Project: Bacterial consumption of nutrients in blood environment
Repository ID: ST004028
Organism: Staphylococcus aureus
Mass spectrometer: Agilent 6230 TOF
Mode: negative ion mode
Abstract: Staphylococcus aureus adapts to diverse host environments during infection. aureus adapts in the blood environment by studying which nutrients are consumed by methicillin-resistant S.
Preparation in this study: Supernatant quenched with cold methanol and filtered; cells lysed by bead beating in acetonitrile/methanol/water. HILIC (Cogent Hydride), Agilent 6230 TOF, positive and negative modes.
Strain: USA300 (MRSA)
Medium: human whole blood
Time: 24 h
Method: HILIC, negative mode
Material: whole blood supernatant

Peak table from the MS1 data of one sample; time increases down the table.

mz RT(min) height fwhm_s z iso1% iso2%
375.035 2.20 9.9e3 10 - - -
667.967 2.20 9.8e3 6 - - -
467.169 2.20 9.5e3 11 - - -
509.971 2.20 9.2e3 7 - - -
411.995 2.20 8.8e3 7 - - -
79.957 2.20 8.3e3 19 - - -
379.062 2.20 8.1e3 7 - - -
304.067 2.20 7.3e3 8 - - -
382.096 2.20 6.2e3 11 - - -
602.226 2.20 6.1e3 6 - - -
564.934 2.21 2.4e4 9 - - -
347.000 2.21 2.0e4 6 - - -
294.021 2.21 1.6e4 8 - - -
368.981 2.21 1.1e4 8 - - -
436.180 2.21 1.0e4 8 - - -
586.915 2.21 1.0e4 8 - - -
450.193 2.21 9.7e3 12 - - -
689.947 2.21 9.6e3 6 - - -
509.215 2.21 8.7e3 7 - - -
533.222 2.21 7.9e3 7 - - -
591.972 2.21 7.5e3 5 - - -
497.195 2.21 7.0e3 6 - - -
907.887 2.21 6.0e3 4 - - -
341.944 2.23 2.4e4 12 - - -
243.966 2.23 2.1e4 9 - - -
187.005 2.23 1.5e4 26 - - -
126.002 2.23 1.3e4 10 - - -
426.124 2.23 1.3e4 17 - - -
684.891 2.23 1.2e4 9 - - -
302.015 2.23 1.2e4 44 - - -
461.904 2.23 1.1e4 11 - - -
782.872 2.23 9.0e3 9 - - -
1053.878 2.23 8.8e3 114 - - -
787.925 2.23 8.1e3 6 - - -
515.917 2.23 7.5e3 12 - - -
445.213 2.23 6.3e3 12 - - -
383.095 2.23 6.0e3 7 - - -
760.891 2.23 5.9e3 6 - - -
439.918 2.25 2.8e4 14 - - -
537.896 2.25 2.7e4 15 - - -
640.321 2.25 2.1e4 17 1 48 -
319.961 2.25 1.8e4 12 - - -
654.335 2.25 1.4e4 22 - - -
111.001 2.25 1.4e4 11 - - -
222.978 2.25 1.2e4 11 - - -
239.055 2.25 7.8e3 20 - - -
635.875 2.26 1.2e4 15 - - -
489.129 2.26 1.2e4 8 - - -
489.211 2.26 1.0e4 13 - - -
755.833 2.26 8.8e3 17 - - -
246.062 2.26 7.2e3 9 - - -
214.015 2.26 6.4e3 21 - - -
521.231 2.28 3.1e4 19 1 37 -
657.855 2.28 2.0e4 17 - - -
364.119 2.28 1.9e4 16 - - -
426.129 2.28 1.4e4 10 - - -
249.963 2.28 1.4e4 13 - - -
559.877 2.28 1.3e4 15 - - -
253.010 2.28 9.6e3 8 - - -
777.815 2.28 8.0e3 11 - - -
412.122 2.28 7.4e3 6 - - -
223.040 2.30 1.2e4 15 - - -
190.024 2.30 1.1e4 16 - - -
513.253 2.30 1.0e4 6 - - -
639.306 2.30 9.7e3 18 - - -
381.073 2.30 9.0e3 9 - - -
187.062 2.30 7.7e3 9 - - -
679.837 2.30 7.5e3 10 - - -
94.924 2.30 7.1e3 12 - - -
107.992 2.31 1.7e4 110 - - -
130.954 2.31 1.7e4 68 - - -
626.306 2.31 1.3e4 13 1 53 -
282.970 2.31 1.3e4 18 - - -
499.245 2.31 1.1e4 23 - - -
235.992 2.31 8.5e3 36 - - -
70.945 2.31 7.1e3 7 - - -
218.969 2.31 6.0e3 13 - - -
174.838 2.31 5.9e3 6 - - -
199.803 2.33 2.4e4 21 - - -
195.936 2.33 8.3e3 13 - - -
285.053 2.33 7.5e3 12 - - -
668.340 2.33 6.6e3 4 - - -
373.064 2.33 6.1e3 9 - - -
456.109 2.33 5.8e3 7 - - -
238.070 2.35 2.2e4 13 - - -
192.944 2.35 1.9e4 12 - - -
142.928 2.35 1.7e4 87 - - -
336.058 2.35 1.6e4 13 - - -
464.312 2.35 1.5e4 9 - - -
272.921 2.35 1.3e4 14 - - -
498.300 2.35 1.0e4 16 - - -
248.036 2.35 8.7e3 11 - - -
394.847 2.35 6.2e3 8 - - -
213.923 2.35 6.2e3 8 - - -
453.195 2.36 2.7e4 11 - - -
256.915 2.36 1.3e4 28 - - -
265.089 2.36 1.1e4 8 - - -
388.067 2.36 1.1e4 18 - - -
655.308 2.36 1.1e4 6 - - -
202.091 2.36 1.0e4 17 - - -
175.027 2.36 8.0e3 16 - - -
116.954 2.36 7.6e3 22 - - -
418.070 2.36 7.5e3 20 - - -
669.321 2.36 7.4e3 10 - - -
161.001 2.36 6.8e3 7 - - -
667.320 2.36 6.6e3 9 - - -
760.329 2.36 5.9e3 7 - - -
562.288 2.38 1.7e4 10 - - -
160.968 2.38 1.5e4 20 - - -
769.108 2.38 1.2e4 11 - - -
671.134 2.38 1.1e4 9 - - -
537.253 2.38 8.8e3 4 - - -
1038.003 2.38 8.7e3 29 - - -
670.308 2.38 7.3e3 12 - - -
563.283 2.38 6.4e3 5 - - -
849.341 2.38 6.0e3 7 - - -
130.992 2.38 5.9e3 19 - - -
576.803 2.38 5.8e3 8 - - -
274.907 2.40 1.7e4 33 - - -
441.106 2.40 1.6e4 16 - - -
462.296 2.40 8.5e3 5 - - -
251.060 2.40 7.8e3 14 - - -
889.065 2.40 6.4e3 5 - - -
400.911 2.40 6.4e3 22 - - -
521.223 2.41 2.9e4 6 - - -
254.985 2.41 1.7e4 8 - - -
519.228 2.41 1.7e4 5 - - -
555.301 2.41 1.6e4 7 - - -
560.264 2.41 1.3e4 6 - - -
312.056 2.41 1.2e4 10 - - -
564.265 2.41 1.2e4 15 - - -
571.141 2.41 1.0e4 7 - - -
602.260 2.41 1.0e4 9 - - -
649.151 2.41 8.0e3 11 - - -
765.375 2.41 5.9e3 9 - - -
160.970 2.43 2.0e4 41 - - -
541.288 2.43 1.9e4 6 - - -
442.089 2.43 1.6e4 13 - - -
250.058 2.43 1.1e4 14 - - -
536.235 2.43 1.0e4 23 - - -
616.277 2.43 6.9e3 13 - - -
254.062 2.45 1.4e4 25 - - -
469.145 2.45 1.2e4 16 - - -
436.281 2.45 1.1e4 9 - - -
352.052 2.45 6.6e3 9 - - -
118.996 2.45 6.6e3 11 - - -
431.209 2.45 6.6e3 16 - - -
751.359 2.45 6.5e3 20 - - -
220.955 2.45 6.2e3 10 - - -
242.050 2.46 2.6e4 21 - - -
165.024 2.46 2.0e4 9 - - -
366.963 2.46 1.9e4 22 - - -
534.255 2.46 1.8e4 9 - - -
483.173 2.46 1.7e4 37 1 34 -
325.016 2.46 1.4e4 15 - - -
266.974 2.46 1.4e4 18 - - -
481.167 2.46 1.4e4 23 - - -
549.239 2.46 1.1e4 40 - - -
622.258 2.46 1.0e4 12 - - -
537.244 2.46 8.6e3 7 - - -
72.993 2.46 7.9e3 53 - - -
447.201 2.46 7.6e3 13 - - -
547.224 2.46 7.3e3 20 - - -
509.210 2.46 6.3e3 10 - - -
327.182 2.48 2.9e4 81 - - -
475.231 2.48 2.3e4 6 - - -
225.058 2.48 2.1e4 9 - - -
308.020 2.48 2.0e4 14 - - -
210.041 2.48 2.0e4 13 - - -
479.163 2.48 1.8e4 9 - - -
412.146 2.48 1.6e4 20 - - -
222.965 2.48 1.6e4 27 - - -
110.977 2.48 1.6e4 38 - - -
646.790 2.48 1.5e4 41 - - -
299.150 2.48 1.5e4 44 - - -
495.186 2.48 1.4e4 23 - - -
364.946 2.48 1.3e4 24 - - -
428.857 2.48 1.3e4 45 - - -
497.193 2.48 1.2e4 24 - - -
367.103 2.48 1.2e4 39 - - -
472.136 2.48 1.1e4 24 - - -
316.018 2.48 1.1e4 13 - - -
219.962 2.48 1.0e4 20 - - -
278.022 2.48 1.0e4 8 - - -
353.208 2.48 9.8e3 59 - - -
573.206 2.48 9.4e3 14 - - -
183.006 2.48 9.3e3 17 - - -
341.010 2.48 7.9e3 14 - - -
516.196 2.48 7.7e3 25 - - -
208.018 2.48 7.0e3 35 - - -
447.196 2.48 6.9e3 8 - - -
632.804 2.48 6.5e3 18 - - -
373.071 2.48 6.4e3 31 - - -
195.941 2.48 6.2e3 13 - - -
946.728 2.48 6.2e3 28 - - -
317.949 2.48 6.0e3 15 - - -
435.160 2.48 6.0e3 6 - - -
321.042 2.48 5.8e3 10 - - -
304.989 2.50 3.2e4 27 - - -
522.316 2.50 2.9e4 21 1 33 -
485.149 2.50 2.6e4 27 1 35 -
268.986 2.50 2.4e4 30 - - -
154.965 2.50 1.7e4 39 - - -
461.209 2.50 1.7e4 12 - - -
265.145 2.50 1.6e4 32 - - -
848.750 2.50 1.5e4 40 - - -
407.136 2.50 1.4e4 19 - - -
326.033 2.50 1.4e4 87 - - -
180.032 2.50 1.4e4 13 - - -
238.923 2.50 1.1e4 36 - - -
114.933 2.50 1.1e4 37 - - -
421.142 2.50 1.1e4 30 - - -
223.032 2.50 9.1e3 9 - - -
288.002 2.50 8.4e3 19 - - -
309.004 2.50 8.3e3 14 - - -
573.217 2.50 8.2e3 18 - - -
744.767 2.50 7.4e3 27 - - -
582.283 2.50 7.0e3 12 - - -
318.079 2.50 6.3e3 29 - - -
1058.909 2.50 6.0e3 31 - - -
473.119 2.51 2.8e4 25 - - -
212.957 2.51 2.7e4 9 - - -
417.073 2.51 2.6e4 100 1 32 -
239.950 2.51 2.6e4 5 - - -
254.913 2.51 2.4e4 58 - - -
253.003 2.51 1.7e4 26 - - -
533.207 2.51 1.7e4 25 - - -
192.953 2.51 1.4e4 12 - - -
263.998 2.51 1.4e4 27 - - -
452.109 2.51 1.4e4 19 - - -
213.007 2.51 1.4e4 14 - - -
499.168 2.51 1.4e4 27 - - -
396.005 2.51 1.3e4 13 - - -
157.015 2.51 1.1e4 9 - - -
317.034 2.51 9.6e3 12 - - -
553.227 2.51 9.5e3 22 - - -
334.070 2.51 9.1e3 22 - - -
251.056 2.51 8.8e3 8 - - -
800.533 2.51 8.1e3 20 - - -
432.856 2.51 7.9e3 16 - - -
239.058 2.51 7.8e3 18 - - -
316.897 2.51 7.3e3 7 - - -
788.759 2.51 6.9e3 13 - - -
323.162 2.51 6.8e3 25 - - -
178.882 2.51 6.6e3 5 - - -
212.963 2.53 2.7e4 9 - - -
152.993 2.53 2.7e4 26 - - -
512.825 2.53 2.3e4 16 - - -
352.889 2.53 2.0e4 27 - - -
500.275 2.53 1.9e4 9 1 37 -
749.351 2.53 1.9e4 19 1 46 -
489.242 2.53 1.8e4 7 - - -
363.122 2.53 1.7e4 24 - - -
334.884 2.53 1.7e4 24 - - -
507.120 2.53 1.5e4 10 - - -
894.196 2.53 1.3e4 11 - - -
381.111 2.53 1.3e4 22 - - -
610.800 2.53 1.3e4 14 - - -
272.924 2.53 1.3e4 28 - - -
707.308 2.53 1.3e4 19 - - -
565.123 2.53 1.1e4 21 - - -
559.183 2.53 1.1e4 17 - - -
567.106 2.53 1.0e4 23 - - -
679.807 2.53 1.0e4 30 - - -
539.218 2.53 1.0e4 27 - - -
1014.155 2.53 9.9e3 10 - - -
414.872 2.53 8.1e3 9 - - -
391.872 2.53 7.6e3 29 - - -
357.002 2.53 7.3e3 12 - - -
511.214 2.53 7.1e3 16 - - -
463.222 2.53 7.1e3 11 - - -
494.200 2.53 6.7e3 6 - - -
550.110 2.53 6.2e3 11 - - -
816.189 2.53 5.8e3 8 - - -
294.926 2.55 3.3e4 22 - - -
144.970 2.55 3.2e4 5 - - -
471.133 2.55 2.9e4 25 - - -
728.793 2.55 2.9e4 30 - - -
735.335 2.55 2.6e4 20 1 46 -
1011.653 2.55 2.1e4 22 1 73 33
757.485 2.55 1.9e4 22 1 69 31
515.166 2.55 1.8e4 47 - - -
1025.668 2.55 1.7e4 24 1 75 41
774.239 2.55 1.7e4 11 - - -
475.110 2.55 1.6e4 21 - - -
451.182 2.55 1.5e4 18 - - -
794.207 2.55 1.4e4 11 - - -
517.197 2.55 1.4e4 17 - - -
111.004 2.55 1.3e4 38 - - -
526.832 2.55 1.3e4 30 - - -
796.221 2.55 1.3e4 10 - - -
676.263 2.55 1.2e4 13 - - -
208.956 2.55 1.1e4 8 - - -
1012.140 2.55 1.1e4 11 - - -
668.791 2.55 1.1e4 22 - - -
635.056 2.55 1.1e4 74 - - -
318.888 2.55 1.0e4 20 - - -
309.162 2.55 1.0e4 26 - - -
1112.132 2.55 9.6e3 7 - - -
698.248 2.55 9.4e3 11 - - -
236.092 2.55 9.3e3 19 - - -
559.192 2.55 9.1e3 17 - - -
563.128 2.55 8.7e3 21 - - -
997.638 2.55 8.7e3 22 1 75 -
992.172 2.55 8.4e3 7 - - -
568.266 2.55 8.1e3 19 - - -
914.165 2.55 8.1e3 9 - - -
619.826 2.55 7.9e3 30 - - -
547.124 2.55 7.7e3 20 - - -
352.045 2.55 7.5e3 17 - - -
398.121 2.55 7.4e3 17 - - -
241.010 2.55 6.9e3 8 - - -
612.290 2.55 5.8e3 17 - - -
721.320 2.56 2.3e4 18 1 43 -
289.003 2.56 1.9e4 14 - - -
310.000 2.56 1.5e4 31 - - -
799.531 2.56 1.4e4 21 - - -
504.163 2.56 1.3e4 17 - - -
457.119 2.56 1.2e4 33 1 47 -
696.231 2.56 1.1e4 13 - - -
278.015 2.56 1.1e4 6 - - -
94.980 2.56 1.1e4 25 - - -
892.181 2.56 9.8e3 12 - - -
122.975 2.56 8.0e3 37 - - -
753.236 2.56 7.7e3 20 - - -
474.126 2.56 7.7e3 24 - - -
581.122 2.56 7.3e3 7 - - -
531.229 2.56 7.3e3 8 - - -
354.887 2.56 6.6e3 18 - - -
283.133 2.56 6.2e3 25 - - -
520.221 2.56 6.0e3 16 - - -
549.113 2.58 1.2e4 29 - - -
235.992 2.58 8.2e3 22 - - -
990.156 2.58 7.5e3 8 - - -
627.083 2.58 7.5e3 47 - - -
259.958 2.58 7.0e3 11 - - -
220.954 2.58 6.5e3 12 - - -
445.221 2.58 6.3e3 40 - - -
295.127 2.58 6.2e3 19 - - -
1110.117 2.58 6.2e3 8 - - -
478.291 2.60 3.0e4 10 1 30 -
505.227 2.60 1.7e4 7 - - -
772.223 2.60 1.3e4 11 - - -
238.981 2.60 1.1e4 10 - - -
674.250 2.60 1.0e4 9 - - -
467.156 2.60 9.8e3 31 - - -
544.262 2.60 7.5e3 14 - - -
763.369 2.60 7.5e3 17 - - -
737.338 2.60 7.5e3 17 - - -
509.079 2.60 6.2e3 6 - - -
149.010 2.61 1.2e4 50 - - -
733.145 2.61 7.1e3 11 - - -
770.210 2.63 8.9e3 10 - - -
553.094 2.63 6.9e3 19 - - -
1092.049 2.63 6.6e3 60 - - -
509.202 2.63 6.5e3 11 - - -
284.035 2.63 5.9e3 7 - - -
476.274 2.65 2.0e4 9 - - -
597.157 2.65 1.7e4 16 1 33 -
635.168 2.65 1.3e4 15 - - -
511.939 2.65 1.2e4 15 - - -
413.962 2.65 8.3e3 19 - - -
890.166 2.65 7.8e3 9 - - -
792.188 2.65 7.3e3 7 - - -
455.117 2.65 6.8e3 9 - - -
964.143 2.65 6.2e3 5 - - -
746.208 2.66 1.3e4 10 - - -
648.233 2.66 1.1e4 10 - - -
866.166 2.66 9.4e3 10 - - -
137.965 2.66 8.8e3 106 - - -
263.021 2.66 6.2e3 10 - - -
1057.085 2.66 6.0e3 9 - - -
452.276 2.68 3.1e4 11 1 32 -
768.190 2.68 9.1e3 10 - - -
729.870 2.68 6.7e3 14 - - -
146.925 2.70 1.1e4 9 - - -
681.322 2.70 1.1e4 15 1 39 -
1021.613 2.70 1.0e4 10 - - -
622.242 2.70 9.9e3 13 - - -
197.020 2.70 9.5e3 9 - - -
670.217 2.70 6.8e3 6 - - -
986.118 2.70 6.8e3 7 - - -
223.035 2.70 6.5e3 7 - - -
741.188 2.70 6.2e3 8 - - -
572.238 2.70 6.1e3 9 - - -
551.083 2.71 3.1e4 12 - - -
621.228 2.71 3.0e4 14 - - -
839.163 2.71 1.1e4 14 - - -
504.151 2.71 1.1e4 7 - - -
418.108 2.71 8.5e3 13 - - -
671.039 2.71 8.0e3 17 - - -
719.207 2.71 7.5e3 10 - - -
552.135 2.71 7.4e3 14 - - -
523.250 2.73 2.0e4 16 - - -
401.126 2.73 1.3e4 9 - - -
296.018 2.73 8.2e3 6 - - -
631.895 2.73 7.6e3 12 - - -
667.307 2.75 1.3e4 14 1 39 -
573.062 2.75 8.2e3 10 - - -
592.239 2.75 7.4e3 12 - - -
